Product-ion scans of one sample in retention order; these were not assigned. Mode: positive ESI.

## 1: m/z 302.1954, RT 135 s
Product m/z & Height \\
81.070 & 79 \\
84.081 & 38 \\
102.091 & 999 \\
123.117 & 281 \\
126.091 & 26 \\
128.107 & 27 \\
302.200 & 612 \\

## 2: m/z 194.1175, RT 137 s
Product m/z & Height \\
107.049 & 30 \\
124.051 & 99 \\
135.044 & 456 \\
148.112 & 35 \\
162.092 & 39 \\
166.086 & 23 \\
170.973 & 23 \\
176.070 & 20 \\
176.107 & 151 \\
194.117 & 999 \\

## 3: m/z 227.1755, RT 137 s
Product m/z & Height \\
79.054 & 20 \\
96.081 & 216 \\
97.065 & 8 \\
113.107 & 32 \\
114.091 & 143 \\
115.075 & 9 \\
209.165 & 228 \\
210.149 & 6 \\
227.176 & 999 \\

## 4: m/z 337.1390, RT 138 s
Product m/z & Height \\
273.121 & 55 \\
275.139 & 62 \\
291.133 & 86 \\
301.117 & 81 \\
305.112 & 87 \\
319.091 & 75 \\
319.129 & 234 \\
319.165 & 53 \\
320.110 & 65 \\
337.140 & 999 \\

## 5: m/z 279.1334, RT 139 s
Product m/z & Height \\
83.049 & 42 \\
111.044 & 56 \\
128.071 & 90 \\
170.081 & 171 \\
184.097 & 51 \\
202.107 & 127 \\
247.107 & 39 \\
261.124 & 153 \\
262.105 & 43 \\
279.135 & 999 \\

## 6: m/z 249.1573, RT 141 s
Product m/z & Height \\
172.097 & 40 \\
203.120 & 41 \\
205.135 & 25 \\
214.122 & 28 \\
217.098 & 21 \\
221.129 & 28 \\
231.077 & 21 \\
231.113 & 251 \\
231.150 & 369 \\
249.159 & 999 \\

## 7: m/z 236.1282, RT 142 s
Product m/z & Height \\
121.076 & 39 \\
172.112 & 166 \\
174.128 & 53 \\
190.087 & 50 \\
190.122 & 61 \\
200.107 & 336 \\
208.097 & 40 \\
218.082 & 40 \\
218.118 & 501 \\
236.129 & 999 \\

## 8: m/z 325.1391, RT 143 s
Product m/z & Height \\
261.121 & 102 \\
262.108 & 114 \\
279.133 & 213 \\
281.150 & 81 \\
289.116 & 114 \\
293.113 & 107 \\
307.091 & 98 \\
307.128 & 474 \\
308.113 & 159 \\
325.140 & 999 \\

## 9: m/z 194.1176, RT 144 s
Product m/z & Height \\
107.049 & 30 \\
124.051 & 41 \\
134.096 & 22 \\
135.044 & 431 \\
148.112 & 22 \\
162.092 & 66 \\
166.086 & 32 \\
176.071 & 38 \\
176.107 & 88 \\
194.117 & 999 \\

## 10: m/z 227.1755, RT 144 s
Product m/z & Height \\
79.054 & 19 \\
96.081 & 211 \\
97.065 & 8 \\
113.107 & 39 \\
114.091 & 142 \\
115.076 & 9 \\
209.165 & 239 \\
210.149 & 5 \\
227.176 & 999 \\

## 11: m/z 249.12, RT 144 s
Product m/z & Height \\
172.097 & 66 \\
188.144 & 43 \\
203.119 & 84 \\
203.156 & 45 \\
205.134 & 67 \\
214.123 & 83 \\
217.098 & 37 \\
231.041 & 47 \\
231.113 & 331 \\
231.149 & 999 \\

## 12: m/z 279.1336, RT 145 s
Product m/z & Height \\
127.039 & 24 \\
205.098 & 26 \\
219.115 & 40 \\
233.131 & 31 \\
235.145 & 25 \\
247.108 & 43 \\
261.087 & 47 \\
261.124 & 158 \\
262.106 & 44 \\
279.135 & 999 \\

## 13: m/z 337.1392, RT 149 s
Product m/z & Height \\
273.119 & 54 \\
291.096 & 51 \\
291.133 & 84 \\
301.114 & 69 \\
305.113 & 65 \\
319.091 & 70 \\
319.128 & 360 \\
319.165 & 89 \\
320.111 & 68 \\
337.140 & 999 \\

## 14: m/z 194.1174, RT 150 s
Product m/z & Height \\
107.049 & 22 \\
134.096 & 41 \\
135.044 & 355 \\
162.091 & 110 \\
166.086 & 27 \\
170.973 & 20 \\
176.070 & 25 \\
176.107 & 45 \\
181.074 & 21 \\
194.118 & 999 \\

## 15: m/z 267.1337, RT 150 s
Product m/z & Height \\
124.076 & 107 \\
222.113 & 81 \\
222.149 & 69 \\
235.108 & 184 \\
235.144 & 95 \\
249.088 & 70 \\
249.124 & 300 \\
249.161 & 62 \\
250.107 & 89 \\
267.135 & 999 \\

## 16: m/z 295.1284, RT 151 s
Product m/z & Height \\
206.118 & 70 \\
231.113 & 68 \\
232.098 & 65 \\
235.111 & 61 \\
249.123 & 132 \\
263.103 & 88 \\
277.118 & 382 \\
277.154 & 72 \\
278.102 & 76 \\
295.129 & 999 \\

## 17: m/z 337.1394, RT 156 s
Product m/z & Height \\
273.119 & 55 \\
277.118 & 60 \\
291.132 & 77 \\
301.115 & 54 \\
305.113 & 129 \\
319.088 & 66 \\
319.128 & 259 \\
319.165 & 75 \\
320.114 & 75 \\
337.140 & 999 \\

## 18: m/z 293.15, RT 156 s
Product m/z & Height \\
125.060 & 49 \\
157.086 & 306 \\
216.123 & 142 \\
231.150 & 24 \\
247.107 & 28 \\
247.145 & 113 \\
261.124 & 78 \\
275.102 & 75 \\
275.139 & 115 \\
293.151 & 999 \\

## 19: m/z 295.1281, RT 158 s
Product m/z & Height \\
86.097 & 103 \\
232.097 & 64 \\
235.108 & 60 \\
249.123 & 133 \\
250.108 & 61 \\
263.103 & 106 \\
277.118 & 368 \\
277.153 & 86 \\
278.100 & 81 \\
295.130 & 999 \\

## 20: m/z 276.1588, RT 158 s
Product m/z & Height \\
98.060 & 74 \\
108.081 & 14 \\
184.097 & 62 \\
202.123 & 14 \\
230.118 & 24 \\
232.134 & 9 \\
258.113 & 17 \\
258.150 & 31 \\
259.109 & 15 \\
276.160 & 999 \\

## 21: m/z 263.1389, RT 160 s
Product m/z & Height \\
203.119 & 40 \\
217.135 & 40 \\
219.150 & 22 \\
231.113 & 384 \\
245.094 & 28 \\
245.129 & 93 \\
246.076 & 17 \\
246.112 & 17 \\
246.149 & 42 \\
263.140 & 999 \\

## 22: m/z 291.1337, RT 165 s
Product m/z & Height \\
157.102 & 23 \\
204.102 & 23 \\
231.113 & 36 \\
245.128 & 57 \\
247.144 & 45 \\
259.108 & 67 \\
273.087 & 39 \\
273.123 & 127 \\
274.108 & 25 \\
291.135 & 999 \\

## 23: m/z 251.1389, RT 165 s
Product m/z & Height \\
122.060 & 81 \\
139.086 & 37 \\
140.071 & 357 \\
206.117 & 69 \\
215.084 & 33 \\
219.113 & 56 \\
233.095 & 109 \\
233.129 & 207 \\
234.113 & 136 \\
251.141 & 999 \\

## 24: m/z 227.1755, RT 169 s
Product m/z & Height \\
83.086 & 41 \\
100.112 & 999 \\
182.118 & 25 \\
209.165 & 300 \\
227.176 & 487 \\

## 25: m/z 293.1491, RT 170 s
Product m/z & Height \\
122.060 & 30 \\
167.082 & 42 \\
206.118 & 148 \\
233.130 & 28 \\
247.145 & 63 \\
261.123 & 39 \\
275.102 & 63 \\
275.139 & 144 \\
276.123 & 27 \\
293.151 & 999 \\

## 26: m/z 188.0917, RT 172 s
Product m/z & Height \\
82.029 & 47 \\
86.060 & 173 \\
96.044 & 139 \\
114.055 & 440 \\
128.071 & 999 \\
129.055 & 31 \\
142.050 & 29 \\
146.081 & 840 \\
156.066 & 428 \\
188.092 & 96 \\

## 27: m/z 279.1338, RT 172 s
Product m/z & Height \\
124.076 & 31 \\
188.108 & 28 \\
219.116 & 31 \\
233.131 & 50 \\
235.144 & 34 \\
247.108 & 85 \\
261.088 & 29 \\
261.124 & 190 \\
262.106 & 54 \\
279.135 & 999 \\

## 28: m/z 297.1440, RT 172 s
Product m/z & Height \\
188.107 & 203 \\
205.085 & 95 \\
216.102 & 178 \\
233.078 & 99 \\
234.112 & 133 \\
252.122 & 148 \\
262.108 & 193 \\
279.133 & 387 \\
280.118 & 210 \\
297.145 & 999 \\

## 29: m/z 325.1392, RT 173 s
Product m/z & Height \\
261.120 & 140 \\
262.107 & 133 \\
265.118 & 165 \\
279.134 & 185 \\
280.117 & 181 \\
289.113 & 141 \\
293.113 & 182 \\
307.128 & 563 \\
308.112 & 252 \\
325.139 & 999 \\

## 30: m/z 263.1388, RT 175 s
Product m/z & Height \\
144.081 & 33 \\
158.097 & 88 \\
174.092 & 44 \\
213.102 & 150 \\
216.103 & 72 \\
231.113 & 181 \\
245.056 & 53 \\
245.094 & 42 \\
245.129 & 179 \\
263.140 & 999 \\

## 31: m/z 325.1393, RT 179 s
Product m/z & Height \\
136.076 & 532 \\
153.102 & 349 \\
218.118 & 175 \\
262.107 & 141 \\
278.138 & 209 \\
279.132 & 174 \\
280.117 & 158 \\
307.128 & 445 \\
308.113 & 164 \\
325.140 & 999 \\

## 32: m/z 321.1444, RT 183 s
Product m/z & Height \\
259.145 & 86 \\
261.122 & 38 \\
262.216 & 31 \\
275.140 & 40 \\
285.121 & 43 \\
289.118 & 90 \\
303.095 & 51 \\
303.133 & 179 \\
304.115 & 32 \\
321.145 & 999 \\

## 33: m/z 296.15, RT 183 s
Product m/z & Height \\
149.096 & 120 \\
165.091 & 147 \\
191.106 & 88 \\
192.102 & 84 \\
208.134 & 109 \\
238.108 & 89 \\
250.144 & 267 \\
278.103 & 93 \\
278.138 & 95 \\
296.150 & 999 \\

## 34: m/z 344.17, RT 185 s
Product m/z & Height \\
202.123 & 417 \\
214.107 & 166 \\
220.134 & 156 \\
248.128 & 179 \\
262.144 & 297 \\
266.139 & 215 \\
280.154 & 505 \\
308.150 & 198 \\
309.097 & 166 \\
326.160 & 999 \\

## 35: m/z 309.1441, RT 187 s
Product m/z & Height \\
160.076 & 136 \\
162.091 & 120 \\
202.123 & 160 \\
230.118 & 237 \\
247.144 & 353 \\
248.128 & 116 \\
263.140 & 118 \\
265.155 & 661 \\
291.133 & 284 \\
309.145 & 999 \\

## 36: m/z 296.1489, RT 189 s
Product m/z & Height \\
149.096 & 145 \\
165.091 & 155 \\
191.107 & 92 \\
192.102 & 104 \\
208.133 & 96 \\
238.108 & 92 \\
250.144 & 288 \\
278.103 & 69 \\
278.140 & 63 \\
296.150 & 999 \\

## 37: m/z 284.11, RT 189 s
Product m/z & Height \\
107.086 & 165 \\
133.065 & 59 \\
151.076 & 93 \\
192.102 & 268 \\
220.097 & 89 \\
238.107 & 267 \\
266.102 & 999 \\
266.148 & 91 \\
266.176 & 94 \\
284.113 & 356 \\

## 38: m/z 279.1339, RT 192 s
Product m/z & Height \\
124.076 & 52 \\
147.092 & 215 \\
188.108 & 44 \\
216.102 & 48 \\
233.129 & 56 \\
234.112 & 52 \\
247.108 & 137 \\
261.124 & 175 \\
262.108 & 59 \\
279.135 & 999 \\

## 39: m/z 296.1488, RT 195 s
Product m/z & Height \\
139.039 & 68 \\
149.096 & 96 \\
160.076 & 63 \\
165.091 & 109 \\
192.102 & 132 \\
208.133 & 77 \\
250.108 & 102 \\
250.144 & 252 \\
278.140 & 73 \\
296.150 & 999 \\

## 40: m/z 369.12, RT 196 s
Product m/z & Height \\
217.086 & 496 \\
259.096 & 530 \\
287.092 & 606 \\
305.104 & 956 \\
323.115 & 587 \\
333.098 & 623 \\
337.141 & 550 \\
351.114 & 999 \\
351.155 & 824 \\
369.123 & 931 \\

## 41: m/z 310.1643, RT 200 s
Product m/z & Height \\
88.039 & 299 \\
149.096 & 76 \\
165.091 & 96 \\
191.107 & 67 \\
192.102 & 92 \\
208.133 & 53 \\
250.144 & 131 \\
252.123 & 117 \\
278.101 & 51 \\
310.165 & 999 \\

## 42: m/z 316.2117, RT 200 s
Product m/z & Height \\
81.070 & 61 \\
84.081 & 41 \\
102.091 & 999 \\
115.039 & 45 \\
123.117 & 218 \\
128.107 & 41 \\
316.214 & 498 \\

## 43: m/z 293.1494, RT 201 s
Product m/z & Height \\
130.086 & 40 \\
136.076 & 59 \\
138.091 & 45 \\
233.129 & 62 \\
258.113 & 59 \\
261.124 & 88 \\
275.102 & 41 \\
275.139 & 187 \\
276.122 & 71 \\
293.151 & 999 \\

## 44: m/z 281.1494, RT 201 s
Product m/z & Height \\
147.092 & 61 \\
165.103 & 52 \\
189.091 & 48 \\
235.144 & 41 \\
236.128 & 73 \\
249.087 & 77 \\
249.124 & 86 \\
263.139 & 124 \\
264.124 & 80 \\
281.150 & 999 \\

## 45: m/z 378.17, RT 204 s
Product m/z & Height \\
112.076 & 88 \\
152.107 & 31 \\
248.165 & 24 \\
280.191 & 999 \\
332.116 & 27 \\
332.154 & 21 \\
333.146 & 20 \\
360.112 & 25 \\
360.149 & 56 \\
361.141 & 23 \\

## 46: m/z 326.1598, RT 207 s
Product m/z & Height \\
88.039 & 187 \\
94.065 & 99 \\
95.086 & 103 \\
140.071 & 101 \\
216.138 & 69 \\
234.149 & 73 \\
280.154 & 903 \\
308.113 & 67 \\
308.149 & 91 \\
326.160 & 999 \\

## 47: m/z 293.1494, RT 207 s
Product m/z & Height \\
219.117 & 30 \\
233.130 & 57 \\
247.144 & 83 \\
248.128 & 57 \\
249.160 & 44 \\
261.124 & 110 \\
275.102 & 44 \\
275.139 & 168 \\
276.123 & 46 \\
293.150 & 999 \\

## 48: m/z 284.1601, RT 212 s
Product m/z & Height \\
170.093 & 94 \\
210.149 & 77 \\
224.164 & 53 \\
238.107 & 50 \\
248.143 & 47 \\
252.088 & 38 \\
252.138 & 45 \\
266.107 & 65 \\
266.149 & 231 \\
284.160 & 999 \\

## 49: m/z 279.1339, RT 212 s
Product m/z & Height \\
124.076 & 47 \\
229.097 & 47 \\
233.128 & 55 \\
234.113 & 55 \\
243.115 & 48 \\
244.097 & 45 \\
247.108 & 104 \\
247.144 & 79 \\
261.124 & 445 \\
279.134 & 999 \\

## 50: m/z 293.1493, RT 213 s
Product m/z & Height \\
136.076 & 38 \\
190.086 & 33 \\
233.132 & 28 \\
247.144 & 45 \\
248.128 & 55 \\
261.124 & 75 \\
275.101 & 40 \\
275.139 & 182 \\
276.123 & 39 \\
293.150 & 999 \\

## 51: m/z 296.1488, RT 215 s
Product m/z & Height \\
94.065 & 167 \\
103.039 & 199 \\
178.087 & 711 \\
222.149 & 149 \\
224.092 & 992 \\
236.165 & 155 \\
278.103 & 243 \\
278.140 & 324 \\
278.176 & 163 \\
296.151 & 999 \\

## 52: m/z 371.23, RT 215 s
Product m/z & Height \\
89.060 & 999 \\
133.086 & 544 \\
201.091 & 553 \\
247.096 & 689 \\
261.112 & 617 \\
289.107 & 699 \\
293.101 & 523 \\
307.117 & 675 \\
335.114 & 552 \\
353.127 & 732 \\

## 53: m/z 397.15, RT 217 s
Product m/z & Height \\
227.107 & 571 \\
269.118 & 481 \\
273.113 & 509 \\
315.123 & 882 \\
319.125 & 485 \\
333.097 & 667 \\
333.132 & 689 \\
361.132 & 749 \\
365.134 & 516 \\
379.148 & 999 \\

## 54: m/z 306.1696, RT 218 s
Product m/z & Height \\
96.081 & 69 \\
228.138 & 50 \\
256.133 & 73 \\
260.165 & 30 \\
274.111 & 22 \\
274.144 & 163 \\
288.126 & 28 \\
288.160 & 117 \\
289.155 & 21 \\
306.170 & 999 \\

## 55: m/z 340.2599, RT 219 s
Product m/z & Height \\
96.081 & 211 \\
113.107 & 100 \\
114.091 & 217 \\
209.165 & 517 \\
226.192 & 63 \\
227.176 & 223 \\
322.249 & 999 \\
340.260 & 880 \\

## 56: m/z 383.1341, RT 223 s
Product m/z & Height \\
215.107 & 436 \\
231.102 & 499 \\
273.112 & 506 \\
301.107 & 500 \\
319.119 & 745 \\
337.132 & 491 \\
347.114 & 645 \\
351.117 & 476 \\
365.124 & 842 \\
383.136 & 999 \\

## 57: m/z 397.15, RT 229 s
Product m/z & Height \\
227.106 & 525 \\
273.113 & 508 \\
287.128 & 530 \\
315.123 & 777 \\
319.123 & 462 \\
333.135 & 680 \\
343.119 & 451 \\
361.131 & 732 \\
365.134 & 540 \\
379.145 & 999 \\

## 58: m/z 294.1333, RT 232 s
Product m/z & Height \\
174.090 & 76 \\
188.106 & 91 \\
202.086 & 117 \\
230.081 & 80 \\
234.112 & 140 \\
248.127 & 116 \\
262.107 & 999 \\
276.124 & 228 \\
276.160 & 96 \\
294.134 & 944 \\

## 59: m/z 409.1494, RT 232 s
Product m/z & Height \\
239.107 & 306 \\
285.113 & 352 \\
299.129 & 368 \\
317.142 & 270 \\
327.123 & 449 \\
345.136 & 612 \\
363.149 & 315 \\
373.132 & 500 \\
377.134 & 494 \\
391.144 & 999 \\

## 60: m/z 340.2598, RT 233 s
Product m/z & Height \\
100.112 & 355 \\
114.091 & 91 \\
196.170 & 136 \\
209.165 & 89 \\
210.149 & 43 \\
213.196 & 349 \\
223.145 & 39 \\
226.192 & 87 \\
322.249 & 749 \\
340.260 & 999 \\

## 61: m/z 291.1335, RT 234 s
Product m/z & Height \\
124.076 & 372 \\
217.100 & 59 \\
228.103 & 49 \\
230.120 & 49 \\
245.129 & 758 \\
246.113 & 86 \\
247.145 & 64 \\
273.124 & 284 \\
274.107 & 135 \\
291.134 & 999 \\

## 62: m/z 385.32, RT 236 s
Product m/z & Height \\
100.112 & 105 \\
213.196 & 130 \\
261.112 & 52 \\
289.107 & 52 \\
303.122 & 58 \\
321.134 & 58 \\
322.249 & 460 \\
340.260 & 999 \\
349.130 & 58 \\
367.145 & 53 \\

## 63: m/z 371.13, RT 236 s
Product m/z & Height \\
201.091 & 767 \\
205.086 & 699 \\
229.086 & 680 \\
247.096 & 805 \\
261.113 & 780 \\
289.107 & 970 \\
293.102 & 612 \\
307.119 & 999 \\
335.113 & 739 \\
353.125 & 812 \\

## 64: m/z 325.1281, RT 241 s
Product m/z & Height \\
173.096 & 618 \\
201.091 & 565 \\
215.107 & 582 \\
233.117 & 685 \\
261.113 & 826 \\
279.125 & 677 \\
289.108 & 555 \\
293.113 & 925 \\
307.123 & 999 \\
307.162 & 580 \\

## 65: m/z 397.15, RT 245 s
Product m/z & Height \\
273.112 & 477 \\
287.128 & 498 \\
301.108 & 457 \\
315.123 & 661 \\
319.121 & 509 \\
333.135 & 827 \\
361.130 & 686 \\
365.133 & 456 \\
379.144 & 912 \\
397.155 & 999 \\

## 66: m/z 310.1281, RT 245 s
Product m/z & Height \\
138.091 & 999 \\
155.034 & 118 \\
232.097 & 130 \\
246.112 & 138 \\
250.106 & 127 \\
264.122 & 168 \\
278.103 & 174 \\
292.119 & 376 \\
292.156 & 127 \\
310.129 & 734 \\

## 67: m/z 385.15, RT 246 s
Product m/z & Height \\
201.091 & 728 \\
215.107 & 737 \\
229.086 & 647 \\
243.102 & 630 \\
261.112 & 646 \\
289.107 & 742 \\
303.122 & 999 \\
321.134 & 868 \\
349.129 & 825 \\
367.143 & 761 \\

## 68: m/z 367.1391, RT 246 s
Product m/z & Height \\
215.107 & 406 \\
243.102 & 371 \\
257.117 & 302 \\
289.109 & 283 \\
303.123 & 606 \\
321.136 & 362 \\
331.118 & 427 \\
335.123 & 551 \\
349.133 & 610 \\
367.145 & 999 \\

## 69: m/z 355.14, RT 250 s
Product m/z & Height \\
189.091 & 635 \\
203.107 & 732 \\
231.101 & 730 \\
245.117 & 535 \\
259.096 & 594 \\
273.113 & 869 \\
291.123 & 999 \\
319.118 & 837 \\
337.132 & 992 \\
355.141 & 684 \\

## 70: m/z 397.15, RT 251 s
Product m/z & Height \\
273.112 & 525 \\
287.128 & 629 \\
301.107 & 514 \\
315.122 & 728 \\
319.122 & 583 \\
333.134 & 748 \\
361.130 & 886 \\
365.133 & 527 \\
379.142 & 879 \\
397.153 & 999 \\

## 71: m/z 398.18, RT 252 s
Product m/z & Height \\
317.138 & 675 \\
320.114 & 593 \\
334.131 & 609 \\
348.110 & 626 \\
362.125 & 544 \\
363.147 & 999 \\
366.118 & 506 \\
380.131 & 993 \\
381.159 & 699 \\
398.180 & 875 \\

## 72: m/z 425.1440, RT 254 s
Product m/z & Height \\
269.117 & 356 \\
301.108 & 457 \\
315.123 & 357 \\
329.103 & 415 \\
343.118 & 404 \\
361.131 & 472 \\
389.120 & 446 \\
393.120 & 358 \\
407.131 & 616 \\
425.147 & 999 \\

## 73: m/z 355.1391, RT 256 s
Product m/z & Height \\
203.106 & 608 \\
231.102 & 804 \\
245.117 & 588 \\
259.096 & 544 \\
273.112 & 646 \\
277.108 & 579 \\
291.123 & 999 \\
319.118 & 835 \\
337.130 & 938 \\
355.141 & 666 \\

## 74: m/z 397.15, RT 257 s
Product m/z & Height \\
213.091 & 540 \\
227.107 & 527 \\
273.112 & 686 \\
287.128 & 599 \\
301.107 & 567 \\
315.123 & 639 \\
333.134 & 848 \\
361.130 & 729 \\
379.143 & 999 \\
397.152 & 989 \\

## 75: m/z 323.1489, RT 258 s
Product m/z & Height \\
189.091 & 503 \\
199.112 & 498 \\
217.086 & 540 \\
231.100 & 607 \\
259.134 & 571 \\
277.109 & 513 \\
277.146 & 515 \\
291.133 & 828 \\
305.110 & 999 \\
305.144 & 744 \\

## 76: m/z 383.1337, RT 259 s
Product m/z & Height \\
213.092 & 469 \\
231.101 & 518 \\
259.096 & 518 \\
273.112 & 503 \\
301.107 & 475 \\
319.118 & 757 \\
347.112 & 513 \\
365.126 & 592 \\
365.168 & 619 \\
383.133 & 999 \\

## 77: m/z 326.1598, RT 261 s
Product m/z & Height \\
95.086 & 313 \\
161.096 & 208 \\
175.112 & 267 \\
203.107 & 264 \\
248.128 & 259 \\
280.154 & 473 \\
294.097 & 183 \\
308.113 & 227 \\
308.149 & 204 \\
326.161 & 999 \\

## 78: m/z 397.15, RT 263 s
Product m/z & Height \\
273.113 & 648 \\
287.128 & 550 \\
301.107 & 545 \\
315.123 & 601 \\
333.135 & 757 \\
351.147 & 565 \\
361.129 & 645 \\
365.133 & 512 \\
379.140 & 877 \\
397.152 & 999 \\

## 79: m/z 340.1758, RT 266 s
Product m/z & Height \\
88.039 & 310 \\
94.065 & 63 \\
95.086 & 312 \\
155.107 & 68 \\
216.139 & 86 \\
280.154 & 195 \\
294.170 & 558 \\
322.129 & 65 \\
322.165 & 63 \\
340.176 & 999 \\

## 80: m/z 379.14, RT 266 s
Product m/z & Height \\
227.106 & 208 \\
287.129 & 194 \\
301.110 & 198 \\
315.124 & 297 \\
333.135 & 278 \\
347.122 & 293 \\
347.161 & 289 \\
361.131 & 356 \\
361.171 & 283 \\
379.142 & 999 \\

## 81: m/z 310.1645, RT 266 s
Product m/z & Height \\
132.081 & 167 \\
178.086 & 387 \\
192.102 & 220 \\
238.108 & 999 \\
246.112 & 103 \\
248.128 & 98 \\
264.124 & 102 \\
278.103 & 122 \\
292.119 & 246 \\
310.166 & 355 \\

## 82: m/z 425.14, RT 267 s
Product m/z & Height \\
255.103 & 437 \\
269.117 & 474 \\
301.107 & 550 \\
329.103 & 435 \\
343.119 & 467 \\
347.115 & 447 \\
361.127 & 570 \\
379.138 & 427 \\
407.132 & 817 \\
425.145 & 999 \\

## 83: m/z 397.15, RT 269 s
Product m/z & Height \\
227.108 & 543 \\
231.102 & 571 \\
273.112 & 702 \\
287.128 & 658 \\
315.123 & 597 \\
319.120 & 685 \\
333.134 & 857 \\
361.129 & 811 \\
379.139 & 885 \\
397.150 & 999 \\

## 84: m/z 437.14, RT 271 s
Product m/z & Height \\
327.124 & 200 \\
345.138 & 204 \\
359.115 & 241 \\
373.129 & 303 \\
401.169 & 235 \\
405.117 & 212 \\
405.174 & 201 \\
419.136 & 274 \\
419.187 & 305 \\
437.144 & 999 \\

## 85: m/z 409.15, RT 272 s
Product m/z & Height \\
285.113 & 323 \\
299.128 & 291 \\
327.123 & 340 \\
331.121 & 324 \\
345.135 & 416 \\
363.146 & 343 \\
373.127 & 343 \\
377.130 & 328 \\
391.140 & 541 \\
409.151 & 999 \\

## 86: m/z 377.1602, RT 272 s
Product m/z & Height \\
241.123 & 567 \\
255.102 & 617 \\
287.129 & 521 \\
301.109 & 543 \\
315.123 & 760 \\
333.137 & 752 \\
347.121 & 637 \\
347.161 & 795 \\
361.131 & 999 \\
361.173 & 697 \\

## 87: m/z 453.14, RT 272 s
Product m/z & Height \\
283.133 & 493 \\
343.119 & 396 \\
389.168 & 405 \\
417.160 & 394 \\
421.161 & 501 \\
435.130 & 424 \\
435.179 & 599 \\
435.333 & 686 \\
447.348 & 440 \\
453.137 & 999 \\

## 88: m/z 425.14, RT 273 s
Product m/z & Height \\
227.107 & 342 \\
301.107 & 346 \\
315.122 & 413 \\
343.120 & 341 \\
347.114 & 355 \\
361.128 & 418 \\
379.136 & 328 \\
389.117 & 335 \\
407.129 & 478 \\
425.145 & 999 \\

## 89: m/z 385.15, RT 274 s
Product m/z & Height \\
215.107 & 695 \\
243.102 & 694 \\
261.113 & 925 \\
275.127 & 638 \\
289.107 & 999 \\
303.123 & 757 \\
307.119 & 756 \\
321.134 & 684 \\
349.129 & 711 \\
367.141 & 747 \\

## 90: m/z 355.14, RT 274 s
Product m/z & Height \\
189.091 & 645 \\
203.107 & 651 \\
231.101 & 945 \\
245.117 & 709 \\
273.112 & 668 \\
277.106 & 878 \\
291.123 & 999 \\
319.118 & 698 \\
337.131 & 873 \\
355.141 & 770 \\

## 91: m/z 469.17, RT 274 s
Product m/z & Height \\
281.117 & 459 \\
285.113 & 412 \\
327.124 & 417 \\
345.134 & 498 \\
405.161 & 502 \\
419.142 & 459 \\
433.152 & 425 \\
447.350 & 450 \\
451.169 & 565 \\
469.169 & 999 \\

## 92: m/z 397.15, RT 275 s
Product m/z & Height \\
273.112 & 610 \\
287.127 & 596 \\
301.107 & 465 \\
315.122 & 571 \\
319.119 & 532 \\
333.134 & 768 \\
351.145 & 513 \\
361.125 & 488 \\
379.139 & 710 \\
397.150 & 999 \\

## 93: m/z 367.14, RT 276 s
Product m/z & Height \\
215.107 & 404 \\
243.102 & 393 \\
257.117 & 349 \\
289.108 & 338 \\
303.124 & 572 \\
321.135 & 377 \\
331.118 & 442 \\
335.123 & 344 \\
349.131 & 578 \\
367.141 & 999 \\

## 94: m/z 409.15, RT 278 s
Product m/z & Height \\
285.113 & 286 \\
299.128 & 268 \\
327.123 & 345 \\
331.120 & 272 \\
345.134 & 408 \\
363.147 & 307 \\
373.129 & 293 \\
377.128 & 329 \\
391.139 & 434 \\
409.151 & 999 \\

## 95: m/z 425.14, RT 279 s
Product m/z & Height \\
227.107 & 393 \\
301.107 & 419 \\
315.123 & 408 \\
343.121 & 379 \\
343.155 & 400 \\
347.114 & 442 \\
361.129 & 532 \\
389.119 & 452 \\
407.127 & 496 \\
425.138 & 999 \\

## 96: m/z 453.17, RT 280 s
Product m/z & Height \\
227.107 & 511 \\
255.102 & 608 \\
283.133 & 538 \\
357.134 & 535 \\
371.150 & 745 \\
375.149 & 628 \\
389.168 & 612 \\
417.159 & 592 \\
421.163 & 601 \\
435.175 & 999 \\

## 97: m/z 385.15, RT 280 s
Product m/z & Height \\
201.091 & 666 \\
215.107 & 679 \\
243.102 & 845 \\
261.113 & 933 \\
289.107 & 999 \\
303.122 & 947 \\
307.118 & 908 \\
321.134 & 755 \\
349.129 & 704 \\
367.135 & 681 \\

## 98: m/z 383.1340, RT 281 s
Product m/z & Height \\
259.096 & 643 \\
273.113 & 537 \\
301.143 & 522 \\
305.103 & 530 \\
319.118 & 639 \\
319.154 & 527 \\
347.150 & 524 \\
365.124 & 636 \\
365.162 & 527 \\
383.132 & 999 \\

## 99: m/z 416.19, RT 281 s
Product m/z & Height \\
303.123 & 697 \\
317.138 & 498 \\
321.134 & 502 \\
335.112 & 714 \\
335.150 & 609 \\
349.129 & 511 \\
353.124 & 612 \\
363.145 & 823 \\
381.112 & 851 \\
381.158 & 999 \\

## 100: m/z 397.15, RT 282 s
Product m/z & Height \\
255.102 & 514 \\
273.112 & 521 \\
287.128 & 452 \\
301.107 & 566 \\
315.123 & 447 \\
333.134 & 787 \\
361.129 & 601 \\
365.131 & 530 \\
379.138 & 737 \\
397.150 & 999 \\

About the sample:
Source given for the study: environmental samples
Acquired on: Q Exactive
Study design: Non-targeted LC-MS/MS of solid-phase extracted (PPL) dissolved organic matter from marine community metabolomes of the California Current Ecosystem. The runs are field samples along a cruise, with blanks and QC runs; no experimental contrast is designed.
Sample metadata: extract: PPL solid-phase extraction, methanol elution; material: seawater dissolved organic matter; method: C18 reverse phase, positive ESI, Q Exactive; latitude and longitude as deposited: 34.85 N, 121.40 W
Title: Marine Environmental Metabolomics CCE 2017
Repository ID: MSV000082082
